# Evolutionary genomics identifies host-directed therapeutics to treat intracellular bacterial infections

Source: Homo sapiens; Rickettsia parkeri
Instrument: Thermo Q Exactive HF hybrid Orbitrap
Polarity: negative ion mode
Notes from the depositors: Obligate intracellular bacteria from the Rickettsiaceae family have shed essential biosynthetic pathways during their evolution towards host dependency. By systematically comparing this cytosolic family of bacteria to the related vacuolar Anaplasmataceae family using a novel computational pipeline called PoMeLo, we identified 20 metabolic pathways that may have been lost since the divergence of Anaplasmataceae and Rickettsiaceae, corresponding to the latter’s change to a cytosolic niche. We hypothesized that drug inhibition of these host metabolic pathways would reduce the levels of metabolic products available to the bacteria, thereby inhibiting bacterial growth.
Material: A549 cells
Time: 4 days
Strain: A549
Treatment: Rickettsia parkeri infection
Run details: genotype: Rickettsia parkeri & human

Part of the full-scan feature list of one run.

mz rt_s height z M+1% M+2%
126.9049 428 8.6e5 - - -
219.8453 428 7.7e5 - - -
217.8654 428 7.1e5 - - -
75.0087 428 6.1e5 - - -
261.8923 428 6.1e5 - - -
263.8894 428 4.1e5 - - -
235.9260 428 2.9e5 - - -
94.9950 428 1.6e5 - - -
255.8988 428 1.6e5 - - -
125.8997 428 1.6e5 - - -
220.8529 428 1.5e5 - - -
219.8625 428 1.4e5 - - -
225.8973 428 1.2e5 - - -
265.8863 428 1.2e5 - - -
160.8803 429 4.7e5 - - -
160.8341 429 2.3e5 - - -
257.8968 429 1.7e5 - - -
220.8452 429 9.6e4 - - -
165.0224 429 9.4e4 - - -
276.0176 430 1.5e5 - - -
240.1038 430 6.9e5 1 14 -
265.9887 430 1.3e5 - - -
130.0873 431 1.8e5 - - -
318.0610 431 5.8e5 - - -
187.0378 431 5.0e5 - - -
197.8570 431 4.4e5 - - -
123.9019 431 4.3e5 - - -
233.1546 431 2.5e5 - - -
151.0610 431 2.4e5 - - -
197.0667 431 1.5e5 - - -
320.0581 431 1.3e5 - - -
162.0771 431 1.0e5 - - -
92.9200 431 9.7e4 - - -
282.0844 432 6.9e5 1 14 -
265.8509 432 6.7e5 - - -
189.0349 432 1.6e5 - - -
192.9287 432 1.2e5 - - -
269.8448 432 1.0e5 - - -
328.0899 432 9.8e4 - - -
267.8479 432 4.4e5 - - -
142.0508 432 1.6e5 - - -
160.8342 433 2.3e5 - - -
255.7465 433 1.2e5 - - -
257.7402 433 1.2e5 - - -
183.0425 433 1.1e5 - - -
197.7546 433 4.3e5 - - -
247.1122 434 3.0e5 - - -
93.0079 434 1.4e5 - - -
255.8957 434 1.4e5 - - -
257.8935 434 1.3e5 - - -
126.8809 435 4.8e5 - - -
195.8014 435 2.0e5 - - -
90.9996 435 9.2e4 - - -
215.1400 435 6.3e5 1 13 -
235.1087 435 1.9e5 - - -
164.8761 435 1.5e5 - - -
164.7989 435 1.3e5 - - -
160.8787 436 5.6e5 - - -
134.8941 436 9.5e4 - - -
346.9631 437 2.6e5 - - -
320.0751 437 2.5e5 - - -
336.0911 437 2.5e5 - - -
348.9602 437 1.3e5 - - -
382.9398 437 1.2e5 - - -
190.0721 437 1.1e5 - - -
311.9943 437 1.1e5 - - -
64.5192 437 1.1e5 - - -
322.0231 437 1.0e5 - - -
332.0074 437 9.8e4 - - -
261.0753 438 3.3e5 - - -
285.0940 438 3.2e5 - - -
138.8600 438 3.0e5 - - -
269.1071 438 2.0e5 - - -
197.8185 438 1.3e5 - - -
162.8017 438 5.9e5 - - -
185.8655 438 9.7e4 - - -
160.8805 439 6.9e5 - - -
162.8783 439 6.3e5 - - -
195.8637 439 1.2e5 - - -
188.9330 439 1.1e5 - - -
326.8301 439 1.0e5 - - -
142.9816 439 9.8e4 - - -
136.9096 440 2.8e5 - - -
182.8964 440 2.5e5 - - -
146.0458 440 1.4e5 - - -
102.9487 440 1.3e5 - - -
160.8029 441 4.6e5 - - -
196.8945 441 1.1e5 - - -
160.8554 441 9.5e4 - - -
138.9068 441 9.4e4 - - -
170.8707 441 9.8e5 - - -
172.8677 441 6.9e5 - - -
160.8053 441 6.1e5 - - -
146.9385 441 6.0e5 - - -
160.8500 441 3.2e5 - - -
160.8484 441 2.8e5 - - -
128.8780 441 2.8e5 - - -
160.0614 441 2.4e5 - - -
315.8333 441 2.3e5 - - -
125.9000 441 1.7e5 - - -
160.8522 441 1.3e5 - - -
189.8580 442 9.0e5 - - -
160.8786 442 6.3e5 - - -
160.8073 442 2.3e5 - - -
317.8302 442 1.9e5 - - -
191.8551 442 1.5e5 - - -
186.8656 442 1.4e5 - - -
174.8648 442 1.1e5 - - -
122.0246 442 1.0e5 - - -
98.9720 442 9.3e4 - - -
180.8995 442 7.4e5 - - -
160.8346 442 3.1e5 - - -
91.0193 442 2.7e5 - - -
222.8422 442 1.5e5 - - -
141.8680 442 1.4e5 - - -
154.9281 443 1.8e5 - - -
91.0070 443 9.3e4 - - -
78.9590 443 9.2e4 - - -
187.9417 443 1.7e5 - - -
232.9315 443 1.3e5 - - -
293.9741 443 1.3e5 - - -
283.9452 443 1.3e5 - - -
320.0922 444 1.9e5 - - -
248.8871 444 1.1e5 - - -
293.0491 444 4.7e5 - - -
242.0517 444 2.5e5 - - -
164.9569 444 2.5e5 - - -
258.9158 444 2.4e5 - - -
220.0825 444 1.5e5 - - -
134.0472 444 1.4e5 - - -
148.0437 444 9.3e4 - - -
225.0616 444 1.1e6 - - -
266.0882 444 8.9e5 1 13 -
394.8905 444 4.3e5 - - -
119.0348 444 2.9e5 - - -
578.8693 444 2.8e5 - - -
161.0455 444 2.7e5 - - -
113.0243 444 2.7e5 - - -
71.0138 444 2.0e5 - - -
143.0348 444 1.4e5 - - -
101.0244 444 1.4e5 - - -
685.8652 445 1.0e5 - - -
113.0056 445 3.8e5 - - -
91.0201 445 1.9e5 - - -
98.9068 445 1.1e5 - - -
90.9880 447 2.4e5 - - -
154.9962 447 9.7e4 - - -
113.3248 448 2.5e5 - - -
170.9442 449 4.2e5 - - -
442.8941 449 3.4e5 - - -
376.9037 449 1.8e5 - - -
691.3815 450 3.4e5 - - -
510.8813 450 3.0e5 - - -
308.9163 450 3.0e5 - - -
240.9287 450 2.8e5 - - -
96.2362 450 2.4e5 - - -
172.9411 450 2.0e5 - - -
130.2284 450 1.5e5 - - -
444.8916 450 1.4e5 - - -
622.8918 450 9.7e5 - - -
758.8671 450 9.5e5 - - -
860.8482 450 9.2e5 1 18 -
238.9316 450 9.2e5 - - -
306.9190 450 8.0e5 - - -
62.2405 450 6.8e5 - - -
374.9065 450 5.1e5 - - -
79.2374 450 4.8e5 - - -
62.2415 450 4.4e5 - - -
894.8431 450 3.9e5 - - -
79.2389 450 3.6e5 - - -
725.3744 450 2.9e5 2 127 -
96.2343 450 2.7e5 - - -
90.9876 450 1.9e5 - - -
65.4350 450 1.7e5 - - -
690.8796 451 1.2e6 - - -
623.3939 451 3.1e5 - - -
657.3874 451 2.8e5 - - -
759.3688 451 2.6e5 - - -
113.2312 451 1.7e5 - - -
72.9884 451 1.3e5 - - -
113.2334 451 1.6e5 - - -
826.8547 452 5.2e5 - - -
65.4341 452 1.9e5 - - -
112.9780 452 9.1e5 - - -
302.6956 452 2.2e5 - - -
93.0079 452 1.3e5 - - -
248.9453 453 3.6e5 - - -
181.0184 454 6.2e5 - - -
726.8796 454 1.2e5 - - -
112.6478 454 3.5e5 - - -
248.8899 455 6.5e5 - - -
316.8488 455 4.2e5 - - -
113.3247 455 3.7e5 - - -
316.9261 455 2.7e5 - - -
157.0117 455 2.1e5 - - -
827.3552 455 1.5e5 - - -
861.3498 455 1.9e5 - - -
691.8820 455 1.5e5 - - -
452.7474 455 1.2e5 - - -
134.0473 455 1.0e5 - - -
